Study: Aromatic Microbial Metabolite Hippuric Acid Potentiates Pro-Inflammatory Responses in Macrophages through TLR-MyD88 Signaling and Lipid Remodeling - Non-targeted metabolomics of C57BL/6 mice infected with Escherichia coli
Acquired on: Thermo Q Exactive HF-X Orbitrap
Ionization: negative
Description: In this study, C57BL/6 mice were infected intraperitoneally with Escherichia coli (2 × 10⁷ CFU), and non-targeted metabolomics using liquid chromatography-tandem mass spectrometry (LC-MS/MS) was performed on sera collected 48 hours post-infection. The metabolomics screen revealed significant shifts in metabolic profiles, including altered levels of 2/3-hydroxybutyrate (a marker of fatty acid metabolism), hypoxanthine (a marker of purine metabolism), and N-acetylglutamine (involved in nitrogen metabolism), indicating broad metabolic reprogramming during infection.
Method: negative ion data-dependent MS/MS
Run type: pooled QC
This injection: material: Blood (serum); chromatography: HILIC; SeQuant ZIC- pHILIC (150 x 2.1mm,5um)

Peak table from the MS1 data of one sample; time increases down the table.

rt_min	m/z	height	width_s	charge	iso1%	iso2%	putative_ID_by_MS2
13.32	156.9461	1.7e7	9	-	-	-
13.48	94.9806	6.8e6	8	-	-	-
13.58	156.9460	1.7e7	10	-	-	-
13.61	174.9566	6.9e7	25	-	-	-
13.74	94.9806	6.7e6	4	-	-	-
13.78	156.9461	1.6e7	7	-	-	-
13.78	94.9806	7.3e6	6	-	-	-
13.90	94.9806	6.8e6	6	-	-	-
13.93	156.9460	1.6e7	7	-	-	-
14.00	174.9566	6.3e7	13	-	-	-
14.08	173.1045	8.2e6	11	1	6	-	C6H14N4O2 [M-H]-
14.25	174.9566	6.3e7	79	1	0	-
14.38	156.9460	1.4e7	5	-	-	-
14.62	94.9806	6.7e6	6	-	-	-
14.63	156.9461	1.4e7	4	-	-	-
14.72	156.9461	1.5e7	7	-	-	-
14.84	156.9461	1.4e7	3	-	-	-
15.19	156.9461	1.4e7	6	-	-	-
15.19	94.9806	6.7e6	10	-	-	-
15.28	156.9460	1.4e7	10	-	-	-
15.41	174.9566	5.8e7	7	-	-	-
15.41	156.9460	1.4e7	4	-	-	-
15.50	156.9461	1.3e7	6	-	-	-
15.63	156.9460	1.4e7	4	-	-	-
15.67	174.9566	5.7e7	7	-	-	-
15.86	100.9856	7.6e6	6	-	-	-
15.91	122.9675	9.3e6	4	-	-	-
15.97	100.9856	3.6e7	5	-	-	-
15.97	144.9755	2.2e7	5	-	-	-
15.98	196.9387	1.3e7	28	1	1	-
16.04	162.9601	1.2e8	5	-	-	-
16.04	188.9394	6.7e7	5	-	-	-
16.04	122.9676	5.1e7	4	-	-	-
16.08	184.9680	2.1e7	8	-	-	-
16.12	122.9676	7.1e7	7	-	-	-
16.12	166.9574	4.6e7	9	-	-	-
16.14	162.9601	1.6e8	6	-	-	-
16.14	100.9856	7.5e7	11	1	0	-
16.14	206.9500	1.7e7	9	1	3	-
16.15	122.9676	7.2e7	3	-	-	-
16.16	268.9246	4.3e7	18	1	2	-
16.18	144.9754	4.5e7	13	-	-	-
16.18	612.7976	1.5e7	14	1	10	4
16.18	96.9883	1.4e7	3	-	-	-
16.19	162.9601	1.7e8	3	1	1	-
16.19	400.8682	9.6e7	16	1	4	2
16.19	188.9394	9.6e7	17	-	-	-
16.19	294.9037	8.3e7	17	1	3	2
16.19	122.9675	7.9e7	6	-	-	-
16.19	347.8861	4.0e7	15	1	4	-
16.19	367.8823	3.3e7	14	1	5	-
16.19	440.8609	2.8e7	15	1	5	3
16.19	184.9680	2.4e7	15	1	2	2
16.19	206.9500	1.8e7	11	-	-	-
16.19	506.8327	1.6e7	15	1	7	4
16.19	140.9782	1.4e7	13	-	-	-
16.19	312.9145	1.2e7	17	-	-	-
16.19	272.9219	9.8e6	18	1	4	3
16.19	546.8257	6.7e6	15	1	8	5
16.21	228.9319	1.6e8	18	-	-	-
16.21	334.8965	9.1e7	17	-	-	-
16.22	100.9856	7.7e7	8	-	-	-
16.25	140.9781	1.4e7	7	-	-	-
16.29	100.9856	7.1e7	7	-	-	-
16.29	122.9675	6.8e7	8	-	-	-
16.36	310.8778	8.2e6	9	1	3	7
16.37	196.9387	1.1e7	10	-	-	-
16.39	100.9856	4.2e7	6	-	-	-
16.39	204.9133	1.6e7	11	1	2	6
16.39	244.9059	1.1e7	11	1	2	8
16.40	116.9595	1.1e7	3	-	-	-
16.40	160.9494	9.7e6	5	-	-	-
16.41	138.9415	8.9e6	12	-	-	-
16.47	116.9595	1.7e7	4	-	-	-
16.47	160.9494	1.6e7	4	-	-	-
16.53	116.9595	1.9e7	6	1	1	8
16.53	160.9494	1.8e7	11	1	2	8
16.54	100.9856	7.2e6	7	-	-	-
16.66	116.9595	1.6e7	9	-	-	-
16.76	156.9461	8.6e6	18	-	-	-
16.89	156.9461	1.0e7	13	-	-	-
17.04	156.9461	1.1e7	8	-	-	-
17.21	156.9461	1.1e7	12	-	-	-
17.33	174.9567	4.9e7	74	-	-	-
17.42	156.9461	1.1e7	6	-	-	-
17.49	156.9461	1.1e7	8	-	-	-
17.66	156.9462	1.1e7	8	-	-	-
18.06	156.9461	1.1e7	4	-	-	-
18.12	174.9567	5.0e7	32	-	-	-
18.12	156.9461	1.1e7	5	-	-	-
18.19	156.9461	1.1e7	8	-	-	-
18.26	174.9567	4.9e7	5	-	-	-
18.38	174.9567	4.9e7	6	-	-	-
18.42	156.9461	1.1e7	6	-	-	-
18.47	174.9568	5.0e7	5	1	1	-
18.48	156.9461	1.1e7	13	-	-	-
18.78	174.9567	4.9e7	20	-	-	-
18.78	156.9461	1.1e7	9	-	-	-
18.85	174.9567	4.7e7	4	-	-	-
18.85	156.9462	1.1e7	4	-	-	-
19.04	116.9286	6.9e6	5	-	-	-
19.13	116.9286	8.9e6	7	-	-	-
19.22	174.9567	8.8e6	7	-	-	-
19.28	90.0098	1.1e7	4	1	4	-
19.28	94.9806	7.8e6	11	-	-	-
19.38	94.9806	8.8e6	8	-	-	-
19.39	163.1129	1.3e7	11	1	12	-	C11H15O-
19.44	116.9286	9.6e6	5	-	-	-
19.51	94.9807	9.2e6	4	-	-	-
19.54	94.9806	9.8e6	6	-	-	-
19.56	94.9806	1.0e7	4	-	-	-
19.58	93.0346	6.7e6	3	-	-	-
19.59	94.9806	1.1e7	4	-	-	-
19.67	94.9807	1.1e7	5	-	-	-
19.71	116.9286	1.2e7	10	-	-	-
19.71	94.9807	1.1e7	5	-	-	-
19.80	116.9285	1.2e7	8	-	-	-
19.80	94.9806	1.1e7	15	-	-	-
19.93	116.9285	1.2e7	5	1	0	-
19.96	116.9286	1.1e7	4	-	-	-
20.07	94.9806	9.1e6	9	-	-	-
20.23	116.9285	1.2e7	12	-	-	-
20.23	94.9806	8.5e6	6	-	-	-
20.26	116.9285	1.1e7	4	1	0	-
20.29	94.9806	8.3e6	12	-	-	-
20.36	94.9807	8.1e6	4	-	-	-
20.48	116.9285	1.1e7	4	-	-	-
20.52	94.9806	7.9e6	4	-	-	-
20.57	94.9806	8.1e6	4	-	-	-
20.63	94.9806	8.0e6	4	-	-	-
20.67	94.9806	8.0e6	8	-	-	-
20.70	94.9806	7.9e6	4	-	-	-
20.74	93.0346	6.6e6	4	-	-	-
20.76	116.9285	1.2e7	5	-	-	-
20.80	116.9285	1.2e7	4	-	-	-
20.80	94.9806	8.0e6	6	-	-	-
20.91	94.9806	8.6e6	6	-	-	-
20.92	116.9285	1.2e7	5	-	-	-
20.92	93.0346	6.6e6	10	-	-	-
20.95	94.9806	8.2e6	6	-	-	-
21.07	116.9285	1.2e7	4	-	-	-
21.13	93.0346	6.9e6	11	-	-	-
21.23	116.9286	1.1e7	10	-	-	-
21.23	94.9807	8.6e6	9	-	-	-
21.27	93.0346	6.8e6	5	-	-	-
21.35	116.9285	1.1e7	8	-	-	-
21.42	94.9806	9.2e6	12	-	-	-
21.44	116.9285	1.1e7	13	-	-	-
21.44	93.0345	7.1e6	16	-	-	-
21.49	94.9806	8.6e6	11	-	-	-
21.64	116.9286	8.9e6	5	-	-	-
21.64	94.9807	7.8e6	5	-	-	-
21.69	93.0346	7.0e6	8	-	-	-
21.71	94.9806	7.9e6	4	-	-	-
21.86	93.0345	6.7e6	9	-	-	-
21.88	116.9284	8.3e6	17	-	-	-
21.95	94.9806	7.8e6	3	-	-	-
22.08	93.0345	6.7e6	11	-	-	-
22.13	116.9284	7.3e6	4	-	-	-
22.14	94.9805	7.9e6	13	-	-	-
22.14	93.0345	6.8e6	5	-	-	-
22.20	93.0346	6.7e6	4	-	-	-
22.21	116.9285	7.6e6	5	-	-	-
22.32	93.0345	6.9e6	4	-	-	-
22.33	94.9806	7.9e6	19	-	-	-
22.35	116.9285	7.8e6	4	-	-	-
22.39	116.9285	7.4e6	6	-	-	-
22.39	93.0346	7.0e6	12	-	-	-
22.46	94.9806	7.3e6	8	-	-	-
22.64	94.9806	7.6e6	4	-	-	-
22.67	94.9806	7.8e6	8	-	-	-
22.73	116.9285	7.2e6	30	-	-	-
22.74	93.0345	6.7e6	13	-	-	-
22.76	94.9806	7.8e6	11	-	-	-
22.79	94.9806	7.4e6	4	-	-	-
22.98	94.9806	7.8e6	5	-	-	-
22.99	116.9284	6.8e6	4	-	-	-
23.01	94.9805	7.9e6	4	-	-	-
23.05	94.9806	7.7e6	4	-	-	-
23.06	116.9284	7.0e6	10	-	-	-
23.14	94.9806	8.1e6	7	-	-	-
23.14	93.0345	6.8e6	4	-	-	-
23.17	94.9806	7.6e6	4	-	-	-
23.23	116.9285	6.8e6	7	-	-	-
23.23	93.0345	6.7e6	4	-	-	-
23.25	94.9806	8.3e6	5	-	-	-
23.30	94.9806	8.3e6	8	-	-	-
23.30	116.9286	6.8e6	4	-	-	-
23.34	116.9285	6.7e6	10	-	-	-
23.45	93.0346	6.8e6	13	-	-	-
23.48	94.9806	8.2e6	9	1	0	-
23.53	93.0345	6.7e6	14	-	-	-
23.61	94.9805	8.2e6	3	-	-	-
23.65	94.9805	8.5e6	7	-	-	-
23.84	93.0345	6.7e6	23	-	-	-
23.89	94.9806	8.6e6	5	-	-	-
23.95	94.9806	8.5e6	13	-	-	-
24.03	94.9806	8.6e6	4	-	-	-
24.14	94.9806	8.6e6	3	-	-	-
24.15	93.0345	6.8e6	9	-	-	-
24.17	94.9806	8.8e6	8	-	-	-
24.24	94.9806	8.9e6	11	-	-	-
24.27	93.0345	6.9e6	6	-	-	-
24.36	94.9806	8.7e6	5	-	-	-
24.39	94.9806	8.9e6	6	-	-	-
24.42	94.9806	8.5e6	4	-	-	-
24.53	94.9806	9.2e6	6	-	-	-
24.53	93.0346	7.1e6	20	-	-	-
24.67	94.9806	8.8e6	5	-	-	-
24.70	94.9806	8.9e6	12	-	-	-
24.77	94.9806	8.5e6	4	-	-	-
24.80	94.9805	8.9e6	8	-	-	-
24.83	94.9805	8.7e6	5	-	-	-
24.87	93.0344	7.2e6	12	-	-	-
24.92	94.9805	9.1e6	3	-	-	-
24.93	93.0345	6.9e6	5	-	-	-
24.99	94.9805	9.3e6	7	-	-	-
25.05	93.0345	7.2e6	10	-	-	-
25.21	94.9805	9.6e6	9	-	-	-
25.33	93.0345	7.1e6	11	-	-	-
25.37	94.9805	9.5e6	11	-	-	-
25.48	94.9806	9.3e6	4	-	-	-
25.54	94.9806	9.4e6	10	-	-	-
25.64	94.9806	9.0e6	4	-	-	-
25.70	94.9806	9.6e6	5	-	-	-
25.70	93.0345	7.0e6	24	-	-	-
25.76	94.9806	9.1e6	3	-	-	-
25.78	93.0345	7.1e6	10	-	-	-
25.95	94.9806	9.8e6	4	-	-	-
